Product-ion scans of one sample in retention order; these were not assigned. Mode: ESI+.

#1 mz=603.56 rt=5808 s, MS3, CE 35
x=539.9850 y=158
x=341.4135 y=115
x=265.2601 y=277
x=263.2576 y=999
x=189.1794 y=147
x=185.3293 y=671

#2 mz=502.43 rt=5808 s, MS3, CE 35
x=443.2906 y=999
x=280.4690 y=80
x=264.3743 y=30

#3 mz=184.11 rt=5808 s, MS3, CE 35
x=124.8678 y=206
x=86.0257 y=999
x=70.9168 y=48
x=60.0312 y=70

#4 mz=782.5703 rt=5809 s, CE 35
x=766.4310 y=155
x=765.3715 y=999
x=725.6202 y=538
x=642.7512 y=176
x=641.8230 y=226
x=550.7880 y=149
x=527.2597 y=481
x=526.6358 y=502
x=522.5404 y=199
x=520.3817 y=656
x=503.7914 y=368
x=496.4991 y=459
x=475.4738 y=225
x=457.0974 y=529
x=396.3613 y=338
x=343.4205 y=307
x=264.1187 y=247
x=262.1956 y=244

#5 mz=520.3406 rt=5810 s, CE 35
x=502.4025 y=999
x=184.0360 y=151

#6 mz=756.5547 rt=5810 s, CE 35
x=739.3974 y=396
x=721.4384 y=500
x=710.6309 y=999
x=691.5040 y=938
x=615.0774 y=270
x=613.9284 y=379
x=565.4899 y=395
x=534.2089 y=247
x=518.3868 y=181
x=496.3577 y=796
x=494.5682 y=412
x=313.0346 y=313

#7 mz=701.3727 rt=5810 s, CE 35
x=684.5749 y=211
x=683.4113 y=728
x=602.5345 y=178
x=601.4326 y=999
x=584.5566 y=57
x=583.4481 y=791
x=509.5763 y=65
x=463.2538 y=121
x=453.1367 y=73
x=445.1565 y=207
x=390.1359 y=62
x=389.2161 y=873
x=313.3030 y=62
x=289.1157 y=292
x=271.1736 y=86

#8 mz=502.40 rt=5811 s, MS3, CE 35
x=443.3605 y=999
x=280.3052 y=43
x=263.2675 y=32
x=181.0960 y=81

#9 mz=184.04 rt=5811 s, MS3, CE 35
x=166.0002 y=184
x=127.0581 y=817
x=124.7883 y=176
x=111.6329 y=399
x=86.1190 y=999
x=60.1466 y=624

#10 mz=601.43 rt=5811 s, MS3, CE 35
x=501.6697 y=35
x=453.3593 y=38
x=313.7946 y=44
x=289.1479 y=999

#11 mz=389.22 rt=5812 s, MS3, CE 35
x=371.2318 y=188
x=290.4355 y=59
x=289.0740 y=999
x=271.0974 y=72

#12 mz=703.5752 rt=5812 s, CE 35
x=687.5196 y=639
x=686.4066 y=999
x=668.9537 y=104
x=649.2480 y=44
x=645.7227 y=43
x=627.4974 y=47
x=575.5724 y=45
x=564.4830 y=275
x=563.4855 y=229
x=527.9102 y=56
x=493.3313 y=36
x=449.4431 y=56
x=439.4705 y=45
x=406.6946 y=63
x=396.9254 y=66
x=392.2212 y=54
x=321.3627 y=47
x=287.2408 y=42

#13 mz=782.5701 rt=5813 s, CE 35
x=768.0562 y=297
x=765.5626 y=393
x=764.4904 y=424
x=751.4142 y=313
x=747.4802 y=339
x=725.3522 y=293
x=677.4009 y=479
x=557.1627 y=327
x=553.5426 y=330
x=549.5025 y=336
x=544.4452 y=375
x=526.7264 y=999
x=522.5603 y=476
x=520.8104 y=438
x=478.5549 y=922
x=459.3248 y=529
x=355.0394 y=594
x=263.1803 y=701

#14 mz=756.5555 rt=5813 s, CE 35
x=738.3911 y=999
x=727.2724 y=177
x=720.4637 y=195
x=712.9237 y=262
x=696.8382 y=220
x=695.9868 y=230
x=666.7104 y=446
x=615.8423 y=156
x=614.3985 y=362
x=589.5421 y=309
x=520.5217 y=252
x=503.5280 y=329
x=500.4811 y=510
x=479.2827 y=337
x=478.5779 y=287
x=476.9744 y=252
x=385.3568 y=219
x=316.7804 y=320

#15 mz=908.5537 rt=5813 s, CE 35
x=891.1913 y=999
x=847.2420 y=50
x=803.3104 y=52
x=787.2419 y=703
x=743.3085 y=30
x=741.3177 y=30
x=683.4202 y=85
x=477.2319 y=97
x=373.2992 y=42
x=353.0011 y=33
x=329.4040 y=120

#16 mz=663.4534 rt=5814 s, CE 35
x=607.3943 y=999
x=551.3497 y=557

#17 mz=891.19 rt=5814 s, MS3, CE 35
x=872.7621 y=431
x=715.3223 y=999
x=654.9733 y=753
x=501.9212 y=431
x=444.3128 y=398
x=388.4420 y=837

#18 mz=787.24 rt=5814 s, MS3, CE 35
x=743.5679 y=999
x=593.1992 y=220
x=503.5920 y=119
x=488.6104 y=571
x=386.9719 y=277
x=373.2535 y=541
x=274.9843 y=169
x=253.4234 y=764
x=249.2848 y=632
x=225.2986 y=105

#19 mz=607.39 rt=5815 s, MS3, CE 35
x=551.2473 y=999
x=495.2969 y=296

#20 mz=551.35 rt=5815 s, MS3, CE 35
x=495.2808 y=999

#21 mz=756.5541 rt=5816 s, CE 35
x=738.0810 y=219
x=710.4427 y=460
x=696.7603 y=277
x=689.1393 y=700
x=685.8350 y=526
x=615.2681 y=999
x=614.3367 y=202
x=518.3660 y=521
x=496.3227 y=153
x=459.2774 y=505
x=437.7615 y=153
x=433.1973 y=153
x=392.1266 y=201
x=381.2794 y=170

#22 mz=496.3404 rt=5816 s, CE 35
x=478.4395 y=999
x=440.2730 y=44
x=183.9945 y=859

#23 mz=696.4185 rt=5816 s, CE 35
x=665.4293 y=223
x=664.3720 y=999
x=661.2952 y=611
x=643.4431 y=155
x=608.5316 y=49

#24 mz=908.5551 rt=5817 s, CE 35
x=891.4027 y=999
x=847.6026 y=47
x=787.1148 y=648
x=741.1210 y=64
x=697.1925 y=48
x=684.6476 y=52
x=655.3041 y=32
x=627.3274 y=59
x=505.2228 y=43
x=485.1744 y=49
x=477.4570 y=39
x=463.1100 y=52
x=431.2779 y=45
x=416.6807 y=72
x=415.3306 y=66
x=387.4665 y=54
x=373.1134 y=32
x=329.1191 y=77

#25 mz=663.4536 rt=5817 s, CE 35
x=607.3895 y=999
x=551.3059 y=444
x=495.4171 y=48

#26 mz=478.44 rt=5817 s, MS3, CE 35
x=419.3672 y=999
x=283.8342 y=36

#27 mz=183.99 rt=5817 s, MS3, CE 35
x=166.1330 y=47
x=124.8792 y=298
x=86.0003 y=999

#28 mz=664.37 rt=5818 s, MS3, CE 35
x=608.4762 y=999
x=607.4348 y=142
x=552.1870 y=191
x=551.1573 y=187
x=298.1827 y=41

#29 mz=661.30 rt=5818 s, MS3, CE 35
x=643.4243 y=999
x=587.2479 y=44
x=574.1418 y=79
x=543.5068 y=147
x=461.4715 y=37
x=425.3737 y=97
x=413.3950 y=162
x=331.0085 y=56
x=230.9346 y=55

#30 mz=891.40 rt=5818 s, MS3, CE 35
x=882.6235 y=96
x=787.2953 y=999
x=742.8572 y=310
x=671.3956 y=189
x=661.6254 y=109
x=507.2164 y=541
x=477.3427 y=45
x=251.1209 y=297

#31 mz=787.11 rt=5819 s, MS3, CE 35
x=769.0105 y=551
x=683.1326 y=745
x=610.9023 y=748
x=567.2023 y=602
x=397.2047 y=682
x=393.7665 y=781
x=353.0290 y=999
x=268.9933 y=562

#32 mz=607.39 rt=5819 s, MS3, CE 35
x=551.3699 y=999
x=495.3024 y=387

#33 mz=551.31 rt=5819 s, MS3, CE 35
x=495.3677 y=999

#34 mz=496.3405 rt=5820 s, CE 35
x=478.4088 y=971
x=440.3340 y=45
x=184.0727 y=999

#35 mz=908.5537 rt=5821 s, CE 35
x=891.2387 y=999
x=787.2919 y=535
x=743.1896 y=63
x=682.9534 y=153
x=611.4608 y=41
x=505.1186 y=30
x=477.2434 y=92
x=441.1968 y=73
x=352.8897 y=31
x=329.1570 y=110

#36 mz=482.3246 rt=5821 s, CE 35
x=464.2733 y=999
x=169.9846 y=59

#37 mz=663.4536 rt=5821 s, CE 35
x=607.3323 y=999
x=551.3196 y=584
x=495.3467 y=63

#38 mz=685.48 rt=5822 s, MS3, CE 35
x=626.5056 y=999
x=502.4738 y=340
x=278.4539 y=31
x=264.3274 y=74
x=237.3002 y=31
x=236.3136 y=45
x=183.0983 y=58

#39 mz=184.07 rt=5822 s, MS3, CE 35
x=166.0755 y=260
x=124.9338 y=545
x=104.2750 y=106
x=85.9966 y=999
x=59.8496 y=35

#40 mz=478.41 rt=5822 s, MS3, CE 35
x=419.2871 y=999
x=238.6798 y=33

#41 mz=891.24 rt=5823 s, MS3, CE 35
x=873.5988 y=989
x=779.7536 y=999
x=683.5020 y=399
x=408.4973 y=400

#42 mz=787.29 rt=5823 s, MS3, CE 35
x=699.2491 y=463
x=683.3298 y=999
x=681.0916 y=77
x=636.9924 y=471
x=595.3710 y=147
x=593.1954 y=239
x=587.7637 y=471
x=489.3041 y=85
x=485.2389 y=168
x=463.4963 y=594
x=417.3194 y=132
x=399.3076 y=197
x=373.2041 y=961
x=357.0699 y=85
x=309.1878 y=406
x=303.3298 y=176
x=295.1431 y=416

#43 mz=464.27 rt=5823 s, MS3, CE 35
x=445.9723 y=309
x=436.8121 y=698
x=405.3547 y=999
x=403.3708 y=437
x=250.4566 y=356
x=201.0847 y=287

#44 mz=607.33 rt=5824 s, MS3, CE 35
x=551.2781 y=999
x=495.2714 y=292

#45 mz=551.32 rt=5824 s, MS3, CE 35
x=495.2811 y=999

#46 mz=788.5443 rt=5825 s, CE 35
x=603.5883 y=999

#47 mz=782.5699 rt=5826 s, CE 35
x=665.2556 y=770
x=627.6818 y=197
x=544.6067 y=356
x=518.0896 y=160
x=496.6069 y=145
x=486.5530 y=188
x=478.3341 y=412
x=262.9113 y=999
x=262.2693 y=309
x=254.9676 y=131

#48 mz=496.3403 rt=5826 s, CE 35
x=478.3911 y=999
x=184.0682 y=882

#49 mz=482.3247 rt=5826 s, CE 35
x=464.2318 y=999
x=313.2992 y=172
x=170.0878 y=58

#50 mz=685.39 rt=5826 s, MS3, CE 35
x=661.2667 y=31
x=626.3997 y=999
x=502.6272 y=566

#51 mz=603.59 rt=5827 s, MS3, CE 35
x=547.3567 y=153
x=529.6872 y=999
x=511.5125 y=98
x=501.5768 y=460
x=478.6917 y=157
x=459.5132 y=90
x=417.9281 y=152
x=341.4379 y=530
x=321.1055 y=159
x=319.2537 y=449
x=301.2903 y=121
x=267.3591 y=85
x=265.1920 y=774
x=263.3050 y=718
x=249.1162 y=231
x=247.2638 y=567
x=231.0240 y=95
x=217.4822 y=84

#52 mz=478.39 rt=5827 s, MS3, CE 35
x=419.3557 y=999
x=283.2295 y=41

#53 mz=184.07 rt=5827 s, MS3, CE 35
x=166.0956 y=74
x=124.9541 y=364
x=86.0040 y=999

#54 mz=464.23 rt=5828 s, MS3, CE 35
x=446.5341 y=999
x=405.3228 y=363
x=198.9826 y=527

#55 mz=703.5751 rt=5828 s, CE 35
x=685.4538 y=999
x=626.3320 y=33
x=603.4756 y=39
x=602.3043 y=41
x=561.3178 y=33
x=545.5493 y=39
x=518.7161 y=35
x=353.1677 y=41

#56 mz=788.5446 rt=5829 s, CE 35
x=603.5139 y=999

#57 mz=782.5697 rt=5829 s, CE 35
x=739.3832 y=99
x=732.4706 y=225
x=724.2413 y=174
x=701.6558 y=777
x=665.4536 y=250
x=597.6503 y=305
x=544.2684 y=582
x=526.3412 y=999
x=522.4575 y=71
x=502.4006 y=149
x=470.2452 y=158
x=317.2745 y=149
x=262.2200 y=898
x=260.2926 y=230

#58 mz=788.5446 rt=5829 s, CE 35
x=604.5879 y=999
x=603.7755 y=428
x=602.9949 y=33

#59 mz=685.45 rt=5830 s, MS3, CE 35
x=626.3302 y=999
x=502.5732 y=515
x=267.9427 y=86
x=179.4857 y=44

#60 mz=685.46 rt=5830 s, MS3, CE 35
x=626.4546 y=999
x=570.1256 y=81
x=516.5507 y=64
x=502.5880 y=308
x=284.6840 y=43
x=236.1422 y=76

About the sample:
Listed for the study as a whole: food metagenome, blank sample
MS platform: LTQ-FT (Thermo Fisher Scientific)
Run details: organism: food metagenome; food: Bread
Dataset: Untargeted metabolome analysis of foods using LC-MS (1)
